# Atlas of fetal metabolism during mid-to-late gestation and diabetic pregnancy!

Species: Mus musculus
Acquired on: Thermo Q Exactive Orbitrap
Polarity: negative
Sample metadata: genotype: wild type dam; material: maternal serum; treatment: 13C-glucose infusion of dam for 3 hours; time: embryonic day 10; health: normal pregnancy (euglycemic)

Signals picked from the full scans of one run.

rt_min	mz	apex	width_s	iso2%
17.12	97.9633	9.7e4	20	-
17.12	718.6022	9.5e4	13	-
17.12	354.8260	9.2e4	17	-
17.12	240.8622	9.0e4	17	-
17.12	540.7244	8.5e4	13	-
17.12	119.0000	8.4e4	20	-
17.12	363.8265	8.2e4	20	-
17.12	582.7529	8.1e4	13	-
17.12	179.9279	7.7e4	20	-
17.12	497.7403	7.2e4	13	-
17.12	141.9530	6.8e4	20	-
17.12	498.7400	6.6e4	20	-
17.12	138.9898	5.0e4	16	-
17.17	116.9910	5.3e5	23	-
17.17	636.6829	5.3e5	16	-
17.17	240.8560	5.2e5	23	-
17.17	574.6829	5.1e5	16	-
17.17	262.9025	4.9e5	23	-
17.17	674.6387	4.0e5	13	-
17.17	514.6807	3.5e5	13	-
17.17	638.6815	3.3e5	13	-
17.17	612.6384	2.9e5	16	-
17.17	116.9616	2.3e5	29	-
17.17	236.7621	2.3e5	13	-
17.17	576.6809	2.2e5	17	-
17.17	116.9669	2.2e5	20	-
17.17	160.8928	2.1e5	16	-
17.17	401.7820	2.0e5	13	-
17.17	198.8286	2.0e5	20	-
17.17	440.7669	2.0e5	16	-
17.17	236.9549	2.0e5	20	-
17.17	174.9225	1.9e5	20	-
17.17	676.6377	1.9e5	17	-
17.17	72.9514	1.9e5	20	-
17.17	161.0014	1.9e5	26	-
17.17	116.9635	1.8e5	20	-
17.17	614.6369	1.8e5	13	-
17.17	712.5936	1.7e5	17	-
17.17	154.8622	1.7e5	20	-
17.17	154.9077	1.7e5	17	-
17.17	198.9768	1.6e5	20	-
17.17	198.9112	1.6e5	20	-
17.17	378.7674	1.6e5	13	-
17.17	72.9628	1.5e5	13	-
17.17	72.9845	1.5e5	26	-
17.17	154.9642	1.5e5	20	-
17.17	116.9744	1.4e5	23	-
17.17	600.7255	1.3e5	13	-
17.17	116.9648	1.2e5	20	-
17.17	160.9535	1.2e5	26	-
17.17	478.7237	1.2e5	13	-
17.17	236.8759	1.1e5	10	-
17.17	714.5926	1.0e5	17	-
17.17	738.6380	9.8e4	13	-
17.17	160.9627	8.7e4	33	-
17.17	314.8495	8.3e4	13	-
17.17	210.8802	7.8e4	17	-
17.17	154.9010	7.5e4	13	-
17.17	776.5931	7.2e4	13	-
17.17	578.6819	7.0e4	17	-
17.17	160.9208	6.8e4	17	-
17.17	403.7800	6.7e4	13	-
17.17	160.9567	6.7e4	20	-
17.17	640.6802	6.7e4	17	-
17.17	517.7167	6.3e4	17	-
17.17	154.9276	6.1e4	13	-
17.17	95.9943	5.0e4	17	-
17.17	134.9238	4.2e4	20	-
17.23	236.8224	2.2e5	17	-
17.23	160.9268	2.1e5	17	-
17.23	198.8750	2.0e5	17	-
17.23	160.9713	1.9e5	20	-
17.23	236.9025	1.9e5	20	-
17.23	116.9405	1.9e5	14	-
17.23	198.9360	1.7e5	20	-
17.23	154.8940	1.6e5	17	-
17.23	154.9360	1.5e5	23	-
17.23	232.9037	1.4e5	26	-
17.23	182.9907	9.4e4	45	-
17.23	259.8776	7.5e4	14	-
17.23	203.9109	7.4e4	20	-
17.23	74.9723	6.5e4	13	-
17.29	116.9924	4.1e5	17	-
17.29	72.9752	1.7e5	20	-
17.29	150.9577	6.4e4	24	-
17.29	202.9164	6.4e4	24	-
17.29	121.9652	5.5e4	17	-
17.29	124.9641	4.7e4	17	-
17.29	266.0095	3.9e4	85	-
17.29	142.9747	3.4e4	13	-
17.34	194.9477	9.1e4	34	-
17.34	85.0102	4.8e4	17	-
17.34	184.9509	2.6e4	21	-
17.40	182.9701	7.8e4	43	-
17.40	156.9067	1.7e4	86	-
17.45	664.6730	3.1e4	18	-
17.45	702.6284	2.3e4	18	-
17.52	520.7267	3.5e4	21	-
17.52	182.9980	2.8e4	21	-
17.52	686.6555	2.2e4	18	-
17.52	566.7154	1.8e4	21	-
17.57	548.7436	4.3e4	25	-
17.57	504.7540	3.5e4	25	-
17.57	586.6990	3.5e4	21	-
17.57	648.6990	1.9e4	14	-
17.57	380.8207	1.8e4	18	-
17.57	502.7592	1.7e4	14	-
17.57	161.9430	1.5e4	18	-
17.63	94.9914	5.7e5	28	-
17.63	182.9541	7.6e4	54	-
17.63	298.8752	3.8e4	32	-
17.63	488.7802	3.1e4	25	-
17.63	570.7249	3.1e4	18	-
17.63	450.7853	2.7e4	22	-
17.63	324.8547	1.7e4	22	-
17.63	420.8127	1.6e4	22	-
17.63	360.8347	1.6e4	22	-
17.69	326.8500	2.7e5	40	-
17.69	366.8423	1.4e5	40	-
17.69	304.8683	1.2e5	32	-
17.69	448.7877	1.1e5	29	-
17.69	532.7699	2.6e4	29	-
17.69	94.9687	2.4e4	47	-
17.69	554.7515	2.2e4	36	-
17.69	256.8626	2.1e4	36	-
17.69	368.8401	2.0e4	36	-
17.69	306.8660	1.9e4	25	-
17.69	312.8737	1.8e4	76	-
17.69	482.7751	1.6e4	29	-
17.69	486.7847	1.6e4	18	-
17.69	496.7548	1.4e4	18	-
17.69	488.8059	1.4e4	22	-
17.75	432.8139	9.4e4	40	-
17.75	216.9297	6.9e4	61	-
17.75	282.9018	5.2e4	58	-
17.75	364.8466	2.8e4	32	-
17.75	388.8501	2.7e4	40	-
17.75	472.8066	2.6e4	36	-
17.75	410.8317	2.2e4	43	-
17.75	308.8811	2.0e4	47	-
17.75	348.8724	2.0e4	58	-
17.75	182.9816	2.0e4	18	-
17.75	212.9565	1.9e4	40	-
17.75	480.7818	1.9e4	36	-
17.75	434.8114	1.8e4	18	-
17.75	516.7952	1.6e4	51	-
17.75	404.8385	1.6e4	40	-
17.75	398.8349	1.5e4	83	-
17.75	344.8607	1.4e4	25	-
17.75	460.7945	1.4e4	36	-
17.82	350.8685	9.8e4	69	-
17.82	492.7884	2.0e4	65	-
17.82	205.9154	1.7e4	58	-
17.82	296.8549	1.6e4	40	-
17.82	325.1828	1.6e4	253	-
17.82	538.7768	1.3e4	61	-
17.88	244.9046	3.7e5	69	-
17.88	270.8920	6.0e4	231	-
17.88	250.9176	3.1e4	72	-
17.88	498.7961	1.7e4	87	-
17.88	332.8651	1.7e4	58	-
17.88	470.8084	1.7e4	54	-
17.88	95.0033	1.7e4	72	-
17.88	461.7833	1.4e4	18	-
17.94	310.8763	2.1e5	72	-
17.94	288.8945	7.1e4	69	-
17.94	416.8407	5.4e4	61	-
17.94	210.9247	5.0e4	119	-
17.94	458.8021	1.9e4	65	-
17.94	456.8326	1.8e4	51	-
17.94	514.7694	1.5e4	47	-
17.94	453.7971	1.4e4	47	-
17.94	445.8094	1.4e4	44	-
17.94	346.8524	1.4e4	83	-
18.00	174.9164	2.9e4	123	-
18.00	280.8812	2.3e4	80	-
18.00	358.8455	2.2e4	108	-
18.06	442.8281	2.4e4	137	-
18.06	101.9792	2.2e4	123	-
18.06	393.9550	2.2e4	90	-
18.12	116.9269	7.7e4	297	-
18.12	240.8886	3.2e4	97	-
18.12	400.8663	2.2e4	126	-
18.12	287.9914	1.6e4	80	-
18.12	372.8761	1.4e4	58	-
18.12	552.7549	1.4e4	65	-
18.18	327.9835	2.9e4	101	-
18.18	464.8082	2.2e4	65	-
18.18	292.8739	2.1e4	130	-
18.18	382.8621	1.5e4	169	-
18.18	394.8578	1.4e4	331	-
18.18	437.8230	1.3e4	94	-
18.24	454.8339	2.0e4	283	-
18.24	94.9816	1.8e4	44	-
18.24	310.8841	1.4e4	137	-
18.24	120.0108	1.4e4	246	-
18.30	306.0017	1.4e4	101	-
18.36	392.8327	4.1e4	141	-
18.36	482.8217	1.3e4	286	-
18.42	370.8505	4.7e4	238	-
